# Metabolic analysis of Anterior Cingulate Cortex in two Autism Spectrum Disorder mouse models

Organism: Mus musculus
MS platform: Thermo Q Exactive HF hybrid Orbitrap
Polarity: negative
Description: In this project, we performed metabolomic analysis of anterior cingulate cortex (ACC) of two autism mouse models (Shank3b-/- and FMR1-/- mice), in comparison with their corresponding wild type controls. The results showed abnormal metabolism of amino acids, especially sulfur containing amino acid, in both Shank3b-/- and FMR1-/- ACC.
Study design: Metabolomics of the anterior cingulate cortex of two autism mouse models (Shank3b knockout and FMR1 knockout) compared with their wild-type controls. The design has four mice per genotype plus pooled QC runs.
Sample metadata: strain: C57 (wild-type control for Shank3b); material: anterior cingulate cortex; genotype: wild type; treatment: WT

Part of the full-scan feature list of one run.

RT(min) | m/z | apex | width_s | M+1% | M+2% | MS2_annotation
7.23 | 130.9448 | 1.3e6 | 1 | - | - |
7.51 | 116.9219 | 1.1e6 | 1 | - | - |
7.60 | 116.9219 | 1.2e6 | 1 | - | - |
7.61 | 116.9220 | 1.2e6 | 2 | - | - |
7.84 | 121.0300 | 1.4e6 | 4 | 9 | - |
8.75 | 130.9446 | 1.8e6 | 93 | - | - |
8.82 | 130.9446 | 1.8e6 | 4 | - | - |
8.92 | 160.9360 | 6.7e6 | 3 | - | - |
8.92 | 1239.3685 | 1.2e6 | 5 | 133 | - |
8.93 | 1239.6192 | 1.6e6 | 5 | 26 | - |
8.93 | 1240.1204 | 1.2e6 | 5 | 8 | - |
8.93 | 115.9211 | 1.6e7 | 101 | - | - |
8.95 | 149.0612 | 5.8e6 | 4 | - | - |
8.95 | 160.9360 | 6.5e6 | 2 | - | - |
8.99 | 160.9360 | 6.2e6 | 1 | - | - |
9.00 | 130.9446 | 1.9e6 | 13 | - | - |
9.18 | 130.9446 | 1.9e6 | 7 | - | - |
10.76 | 143.1082 | 1.4e6 | 6 | 9 | - |
10.80 | 242.1769 | 5.0e6 | 4 | 13 | 1 |
11.29 | 143.1082 | 3.9e6 | 2 | 8 | - |
11.43 | 130.9447 | 2.4e6 | 140 | - | - |
11.46 | 351.2186 | 1.3e6 | 4 | 23 | - |
11.50 | 353.2343 | 2.2e6 | 4 | 20 | 3 |
11.62 | 239.0680 | 3.3e6 | 4 | 10 | 1 | C10H11N2O5-
11.86 | 293.1767 | 7.6e6 | 4 | 19 | 2 |
11.86 | 236.1060 | 3.0e6 | 4 | 13 | - |
11.86 | 221.1554 | 1.4e6 | 4 | 15 | - |
11.97 | 100.9340 | 2.6e6 | 53 | - | - |
11.98 | 374.2457 | 3.8e7 | 4 | 21 | 3 |
11.98 | 434.2672 | 6.1e6 | 4 | 27 | 4 |
11.98 | 130.9446 | 4.8e6 | 5 | 1 | 3 |
11.98 | 118.9247 | 1.6e6 | 280 | - | - |
11.99 | 204.9429 | 2.0e6 | 287 | - | - |
12.03 | 142.9254 | 3.8e6 | 345 | - | - |
12.07 | 445.1873 | 9.1e7 | 5 | 27 | 5 |
12.07 | 431.1722 | 1.8e6 | 5 | 26 | 5 |
12.09 | 116.9289 | 1.5e7 | 310 | - | - |
12.09 | 134.8952 | 3.1e6 | 234 | - | - |
12.09 | 159.9397 | 2.6e6 | 354 | - | - |
12.09 | 117.9291 | 1.7e6 | 529 | - | - |
12.09 | 160.9361 | 1.0e7 | 199 | - | - |
12.09 | 200.8595 | 3.7e6 | 438 | - | - |
12.09 | 217.8545 | 1.2e6 | 86 | - | - |
12.09 | 543.2977 | 1.1e6 | 3 | 33 | - |
12.11 | 157.1238 | 3.8e7 | 4 | 9 | - |
12.13 | 216.8544 | 5.8e6 | 87 | - | - |
12.21 | 223.0290 | 5.7e6 | 4 | - | - |
12.21 | 239.0603 | 2.8e6 | 4 | - | - |
12.25 | 232.0474 | 1.7e6 | 12 | - | - |
12.25 | 174.9516 | 1.6e6 | 27 | - | - |
12.26 | 218.0317 | 7.0e6 | 18 | - | - |
12.26 | 233.0437 | 1.3e6 | 11 | - | - |
12.27 | 219.0281 | 5.7e6 | 13 | - | - |
12.27 | 158.9396 | 4.6e6 | 13 | - | - |
12.27 | 217.0354 | 3.3e6 | 16 | - | - |
12.27 | 132.9239 | 2.3e6 | 12 | - | - |
12.66 | 263.0352 | 2.4e6 | 188 | - | - |
12.66 | 261.0424 | 2.1e6 | 193 | - | - |
12.66 | 220.0274 | 1.6e6 | 218 | - | - |
12.66 | 221.0237 | 1.3e6 | 211 | - | - |
12.67 | 116.9289 | 1.4e7 | 22 | - | - |
12.67 | 160.9361 | 9.8e6 | 23 | - | - |
12.69 | 473.2188 | 4.9e7 | 5 | 30 | 6 |
12.69 | 262.0388 | 3.4e6 | 185 | - | - |
12.72 | 171.1396 | 1.2e7 | 4 | 9 | - |
12.73 | 230.9393 | 1.2e6 | 235 | - | - |
12.75 | 179.1083 | 2.4e6 | 8 | 11 | - |
12.80 | 279.1974 | 5.0e6 | 3 | 17 | 2 | FA 17:3;O, C17H28O3 [M-H]-
12.81 | 235.1710 | 4.7e6 | 5 | 16 | 2 |
12.81 | 257.1766 | 2.6e6 | 4 | 14 | - |
12.86 | 313.2394 | 6.9e6 | 4 | 18 | 2 | C18H33O4-
12.87 | 335.2237 | 1.2e6 | 5 | 21 | - |
12.88 | 116.9289 | 1.2e7 | 34 | - | - |
12.94 | 283.1923 | 1.1e6 | 18 | 18 | - |
12.94 | 282.2083 | 2.4e6 | 16 | 19 | - |
12.96 | 277.1452 | 1.3e6 | 4 | 18 | - | C16H21O4-
12.98 | 305.0496 | 1.2e6 | 116 | - | - |
12.99 | 269.2130 | 5.6e6 | 4 | 16 | 2 |
13.02 | 315.2550 | 2.4e6 | 3 | 19 | 2 |
13.12 | 217.8545 | 1.5e6 | 127 | - | - |
13.16 | 313.0794 | 1.4e6 | 4 | - | - |
13.17 | 271.2287 | 2.4e6 | 4 | 17 | - |
13.19 | 269.2130 | 2.0e6 | 4 | 19 | - | C16H29O3-
13.20 | 315.2550 | 3.7e6 | 4 | 19 | 2 |
13.20 | 306.0460 | 1.7e6 | 115 | - | - |
13.23 | 185.1553 | 6.0e6 | 3 | 10 | - |
13.24 | 293.2132 | 1.5e6 | 4 | 19 | - |
13.26 | 233.1553 | 3.8e6 | 5 | 16 | - |
13.29 | 285.2079 | 1.2e6 | 3 | 16 | - |
13.30 | 216.8544 | 6.7e6 | 127 | - | - |
13.30 | 269.2130 | 2.8e6 | 4 | 16 | - |
13.30 | 241.1816 | 1.5e6 | 3 | 15 | - | C14H25O3-
13.32 | 317.2131 | 2.2e6 | 4 | 21 | - |
13.35 | 295.2286 | 7.5e6 | 4 | 19 | 2 |
13.37 | 293.2132 | 1.2e6 | 6 | 20 | - |
13.40 | 243.1972 | 1.8e6 | 3 | 16 | - |
13.42 | 343.2287 | 1.9e6 | 10 | 26 | 4 |
13.44 | 269.2130 | 3.1e6 | 4 | 17 | - | C16H29O3-
13.46 | 271.2285 | 1.3e6 | 3 | 16 | - |
13.54 | 160.9361 | 8.3e6 | 85 | - | - |
